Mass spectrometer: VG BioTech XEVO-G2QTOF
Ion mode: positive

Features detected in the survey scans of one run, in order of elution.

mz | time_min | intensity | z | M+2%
395.059 | 2.71 | 3.5e2 | - | -
517.148 | 2.71 | 3.0e2 | - | -
1118.227 | 2.71 | 5.9e2 | 1 | -
1115.181 | 2.71 | 5.0e2 | - | -
517.127 | 2.71 | 4.7e2 | - | -
497.103 | 2.71 | 4.4e2 | - | -
289.113 | 2.71 | 4.3e2 | - | -
516.123 | 2.71 | 4.0e2 | - | -
449.185 | 2.71 | 3.9e2 | - | -
601.087 | 2.71 | 4.9e2 | - | -
1118.195 | 2.71 | 4.9e2 | - | -
500.127 | 2.71 | 3.1e2 | - | -
335.075 | 2.71 | 5.0e2 | - | -
601.075 | 2.71 | 4.5e2 | - | -
141.956 | 2.71 | 3.5e2 | - | -
288.015 | 2.71 | 5.7e2 | - | -
1118.213 | 2.72 | 4.3e2 | - | -
551.627 | 2.72 | 3.7e2 | - | -
689.175 | 2.72 | 3.0e2 | - | -
1114.210 | 2.72 | 3.2e2 | - | -
335.081 | 2.73 | 3.2e2 | - | -
354.104 | 2.73 | 4.1e2 | - | -
728.159 | 2.73 | 3.2e2 | - | -
408.017 | 2.74 | 3.5e2 | - | -
374.077 | 2.74 | 3.4e2 | - | -
394.062 | 2.74 | 4.9e2 | - | -
763.109 | 2.74 | 4.4e2 | - | -
447.112 | 2.74 | 3.6e2 | - | -
307.169 | 2.74 | 7.9e2 | - | -
141.961 | 2.74 | 3.7e2 | - | -
761.104 | 2.74 | 3.1e2 | - | -
515.115 | 2.74 | 5.0e2 | - | -
165.046 | 2.74 | 5.6e2 | - | -
354.085 | 2.74 | 4.0e2 | - | -
498.027 | 2.75 | 2.9e2 | - | -
448.180 | 2.75 | 6.7e2 | - | -
448.201 | 2.75 | 4.9e2 | - | -
498.007 | 2.75 | 3.0e2 | - | -
517.131 | 2.75 | 4.5e2 | - | -
325.098 | 2.75 | 3.7e2 | - | -
